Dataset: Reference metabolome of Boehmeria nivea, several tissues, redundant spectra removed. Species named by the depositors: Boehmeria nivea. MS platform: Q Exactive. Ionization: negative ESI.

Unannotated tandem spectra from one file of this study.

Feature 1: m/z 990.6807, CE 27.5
>30%: 471.3480, 504.3098
5-30%: 78.9591, 279.2329, 453.3375, 472.3509, 990.6810
<5%: 224.0692, 505.3113

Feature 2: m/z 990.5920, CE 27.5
>30%: 78.9591, 476.2782
5-30%: 96.9697, 152.9959, 171.0064, 279.2332
<5%: 402.2433, 477.2811

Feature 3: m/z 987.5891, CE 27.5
>30%: 311.2227
5-30%: 195.1390, 293.2122, 397.1350
<5%: 167.1440, 211.1339, 277.2169, 312.2260, 415.1459

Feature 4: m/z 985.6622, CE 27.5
>30%: 471.3480
5-30%: 453.3376, 472.3517
<5%: 277.2174

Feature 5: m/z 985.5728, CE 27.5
>30%: 309.2068
5-30%: 277.2172, 291.1964, 397.1348
<5%: 71.0138, 89.0245, 101.0245, 153.1284, 181.1234, 197.1183, 247.2065, 273.1857, 310.2105, 415.1456

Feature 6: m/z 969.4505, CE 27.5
>30%: 614.2020
5-30%: 295.2280, 455.1730, 473.1832, 496.1367, 511.1631, 512.1322, 526.1497, 527.1572, 583.1840, 599.2162, 615.2080, 645.2213, 646.1920
<5%: 457.1896, 513.1375, 528.1646, 560.1551, 597.1985, 629.2274, 673.2161, 969.4525

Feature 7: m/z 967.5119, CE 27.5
>30%: 345.2280
5-30%: 181.1233
<5%: 99.0815, 227.1287, 245.1393, 346.2314

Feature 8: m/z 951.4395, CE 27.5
>30%: 293.2122, 951.4393
5-30%: 96.9601, 113.0973, 183.1393, 195.1389, 496.1367, 599.2155, 657.2209
<5%: 68.9956, 80.9651, 109.0657, 139.1126, 167.1074, 223.1330, 249.2220, 275.2021, 294.2169, 481.1119, 497.1450, 510.1552, 511.1629, 513.1756, 544.1629, 567.1872, 571.1854, 597.1983, 600.2128

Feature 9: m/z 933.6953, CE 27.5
>30%: 455.3530, 933.6956
5-30%: 456.3568

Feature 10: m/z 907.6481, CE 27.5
>30%: 229.1443, 677.4965
5-30%: 211.1339
<5%: 83.0502, 127.1129, 171.1029, 209.1182, 230.1481, 678.4984

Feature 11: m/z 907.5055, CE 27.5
>30%: 183.1390, 227.1289
5-30%: 165.1285
<5%: 184.1424, 228.1322

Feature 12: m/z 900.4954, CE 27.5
>30%: 79.9573, 80.9651, 96.9601, 471.3458, 472.3515, 826.4876
5-30%: 65.9330, 71.0138, 78.9588, 94.9810, 158.9152, 197.1172, 211.1344, 225.0064, 309.2070, 310.2101, 311.2203, 568.9008, 747.4924

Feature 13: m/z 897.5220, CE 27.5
>30%: 291.1964, 309.2069
5-30%: 197.1183, 253.0928, 310.2106, 545.2964
<5%: 71.0137, 89.0245, 97.0295, 101.0244, 111.0816, 137.0972, 165.1285, 171.1026, 181.1231, 209.1183, 211.1342, 227.1293, 247.2055, 292.1994, 601.4117

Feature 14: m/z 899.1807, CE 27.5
>30%: 268.0374, 431.0979
5-30%: 269.0449, 432.1011

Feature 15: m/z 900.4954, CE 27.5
>30%: 80.9651, 96.9601, 309.2074, 310.2106, 826.4893
5-30%: 71.0139, 71.0938, 78.9590, 79.9573, 94.9808, 148.9907, 164.9859, 171.1023, 197.1179, 211.1346, 225.0065, 253.0915, 291.1946, 292.1984, 293.2123, 311.0400, 311.2177, 312.2187, 366.9323, 446.2081, 762.1840

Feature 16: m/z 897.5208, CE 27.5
>30%: 291.1964, 309.2069
5-30%: 165.1284, 171.1023, 197.1180, 253.0928, 310.2111, 545.2957
<5%: 68.9956, 71.0137, 89.0244, 97.0294, 101.0242, 111.0813, 112.9854, 137.0970, 209.1184, 211.1335, 227.1288, 235.0824, 247.2065, 601.4101

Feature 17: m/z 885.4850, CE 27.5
>30%: 289.1808
5-30%: 109.0659, 290.1843, 307.1914
<5%: 71.0502, 96.9600, 111.0452, 167.1076, 195.1388, 207.1026, 245.1911

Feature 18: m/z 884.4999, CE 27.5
>30%: 61.9883

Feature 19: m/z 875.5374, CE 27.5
>30%: 329.2329
5-30%: 171.1026, 211.1338, 229.1443, 330.2363
<5%: 99.0815, 127.1130, 139.1128, 183.1388

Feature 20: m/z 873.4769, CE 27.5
>30%: 309.2066, 873.4764
5-30%: 61.9881, 195.2076, 197.1179, 211.1334, 235.0812, 253.0925, 291.1965, 306.2779, 346.7678, 471.5579, 545.2950

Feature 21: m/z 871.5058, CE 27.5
>30%: 201.1131, 327.2174
5-30%: 96.9602, 113.0972, 171.1026, 213.1132, 291.1965, 309.2068, 328.2205
<5%: 71.0138, 125.0973, 127.1130, 151.1129, 155.1078, 165.0921, 207.1028, 211.1339, 225.1132

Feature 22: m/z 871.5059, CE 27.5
>30%: 209.1181, 307.1913, 325.2017
5-30%: 127.0766, 153.0921, 171.1024, 185.1182, 197.1182, 289.1809, 326.2052
<5%: 71.0138, 83.0502, 84.0218, 97.0659, 99.0816, 125.0974, 139.0768, 155.1073, 163.1131, 207.1023, 210.1205, 237.1497, 238.1212, 245.1906, 308.1943

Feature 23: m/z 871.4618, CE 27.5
>30%: 96.9601, 116.9287, 289.1812, 309.2074, 871.4619
5-30%: 61.9882, 71.0139, 117.9285, 118.9268, 118.9694, 171.1019, 197.1180, 211.1340, 253.0939, 289.1512, 290.1842, 291.1958, 293.2122, 307.1919, 310.2092, 343.0841, 525.2708, 545.2976, 737.4069, 817.4727
<5%: 134.0688, 553.0485, 666.6741

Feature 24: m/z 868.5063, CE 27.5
>30%: 61.9883

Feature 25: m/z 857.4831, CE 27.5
>30%: 61.9885, 293.2130, 309.2086, 857.4847
5-30%: 116.9288, 197.1193, 253.0934

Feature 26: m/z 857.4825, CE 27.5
>30%: 293.2133, 309.2069, 857.4857
5-30%: 61.9883, 78.9587, 192.0124, 232.8652, 253.0917, 274.0468, 277.1478, 425.1326, 453.7014, 593.9207, 855.2374

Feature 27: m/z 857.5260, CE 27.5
>30%: 327.2174
5-30%: 85.0295, 171.1027, 211.1338, 229.1443, 328.2206
<5%: 183.1391, 197.1182, 201.1132, 291.1966, 293.2113

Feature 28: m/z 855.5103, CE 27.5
>30%: 325.2018
5-30%: 111.0816, 171.1026, 185.1181, 197.1183, 201.1132, 293.2122, 326.2049
<5%: 71.0138, 123.0816, 125.0972, 127.1129, 135.0816, 155.1078, 167.1077, 183.1027, 213.1132, 253.0925, 289.1810, 307.1912

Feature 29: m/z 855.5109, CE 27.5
>30%: 291.1965, 309.2070
5-30%: 171.1027, 197.1183, 251.1651, 253.0927, 310.2105
<5%: 71.0138, 71.0502, 96.9602, 97.0659, 101.0245, 111.0816, 121.1023, 125.0972, 137.0971, 185.1183, 211.1338, 292.2007, 545.2955

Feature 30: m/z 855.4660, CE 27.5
>30%: 61.9882, 232.0136, 283.1425, 293.2128, 590.3409, 855.4626

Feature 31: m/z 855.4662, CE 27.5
>30%: 96.9601, 116.9284, 289.1806, 293.2123, 855.4657
5-30%: 61.9883, 118.9699, 146.0336, 185.1045, 194.8780, 253.0928, 290.1841, 301.8926, 307.1922, 432.7024, 560.1958, 578.7382, 628.4124, 683.5986

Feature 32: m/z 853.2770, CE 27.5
>30%: 243.1235, 284.0324, 285.0401, 405.1761, 447.0928
5-30%: 139.1129, 181.1233, 183.1024, 199.1339, 225.1135, 286.0433, 448.0958
<5%: 133.0297, 151.0037, 244.1271, 256.0370, 406.1808

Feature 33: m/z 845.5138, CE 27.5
>30%: 61.9883
5-30%: 782.5181

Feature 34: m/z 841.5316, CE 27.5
>30%: 197.1183, 295.2277, 309.2070
5-30%: 111.0816, 171.1027, 211.1340, 253.0927, 291.1965, 310.2104
<5%: 59.0138, 137.0971, 169.1234, 181.1233, 185.1181, 195.1393, 277.2166, 296.2314, 531.3149

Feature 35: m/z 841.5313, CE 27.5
>30%: 309.2070
5-30%: 97.0295, 195.1389, 197.1182, 253.0927, 291.1965, 295.2277, 310.2104
<5%: 59.0137, 111.0815, 171.1028, 211.1336, 221.1540, 247.2065, 273.1850, 277.2161, 292.2007, 296.2321

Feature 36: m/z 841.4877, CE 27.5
>30%: 293.2112, 841.4939
5-30%: 61.9886, 79.9572, 80.9652, 137.9664, 438.3411

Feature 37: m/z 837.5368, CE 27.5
>30%: 291.1965, 323.2225
5-30%: 197.1182, 211.1338, 253.0929, 277.2170, 293.2119, 309.2069, 324.2259, 325.2021
<5%: 59.0138, 71.0139, 89.0244, 97.0295, 101.0242, 111.0815, 125.0970, 165.1281, 171.1026, 181.1234, 209.1181, 213.1494, 247.2068, 273.1850, 278.2207, 289.1821, 292.2000, 310.2113

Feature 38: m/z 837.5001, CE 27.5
>30%: 289.1807
5-30%: 109.0659, 245.1908, 290.1841, 307.1913
<5%: 71.0502, 111.0452, 195.1389, 293.2122

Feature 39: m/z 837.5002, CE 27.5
>30%: 289.1808
5-30%: 109.0659, 245.1910, 290.1844, 307.1914
<5%: 71.0502, 111.0453, 195.1390, 293.2120, 308.1947

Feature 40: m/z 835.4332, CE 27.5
>30%: 59.0138, 361.2228
5-30%: 153.0921, 181.1234, 225.1492, 362.2263, 429.2125
<5%: 71.0138, 115.0765, 227.1292, 245.1390, 369.1913

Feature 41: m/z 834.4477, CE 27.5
>30%: 61.9883

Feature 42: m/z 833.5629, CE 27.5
>30%: 327.2175
5-30%: 85.0296, 171.1026, 211.1338, 229.1444, 328.2210
<5%: 96.9601, 97.0659, 183.1387, 221.1181, 291.1965, 505.3383

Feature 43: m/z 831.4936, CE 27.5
>30%: 79.9574, 80.9651, 831.4932
5-30%: 71.0138, 78.9860, 94.9809, 148.9913, 152.9862, 164.9863, 225.0074
<5%: 61.9882, 63.9623, 78.9589, 85.0295, 87.0086, 96.9602, 101.0241, 106.9807, 122.9756, 125.0238, 134.9758, 136.9915, 206.9969, 255.2323, 283.0502, 341.0552, 355.0694, 575.2568

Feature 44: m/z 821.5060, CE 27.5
>30%: 197.1182, 253.0926, 293.2121, 309.2069
5-30%: 111.0816, 195.1389, 211.1338, 275.2013, 291.1964, 294.2154
<5%: 59.0138, 71.0137, 89.0242, 101.0244, 113.0245, 161.0454, 169.1234, 199.1342, 223.1337, 235.0822, 263.2014, 310.2097, 585.4155

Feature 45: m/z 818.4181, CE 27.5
>30%: 61.9883

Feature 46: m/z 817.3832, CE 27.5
>30%: 59.0138, 61.9883, 141.0170
5-30%: 277.2168, 397.1358
<5%: 71.0139, 359.2200, 437.1301, 697.3391

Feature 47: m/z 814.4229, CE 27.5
>30%: 61.9883

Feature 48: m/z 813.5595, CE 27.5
>30%: 361.2228
5-30%: 181.1234, 199.0980, 362.2263
<5%: 115.0766, 137.0972, 153.0920, 155.1079, 197.0819, 227.1288, 241.1079, 245.1392, 361.1490

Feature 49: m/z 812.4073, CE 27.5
>30%: 61.9883
<5%: 137.0243

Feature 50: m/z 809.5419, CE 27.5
>30%: 295.2276
5-30%: 195.1389, 277.2170, 296.2311

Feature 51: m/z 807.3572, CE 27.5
>30%: 421.1633
5-30%: 422.1664
<5%: 59.0137, 96.9600, 134.0371, 193.0504, 377.1808
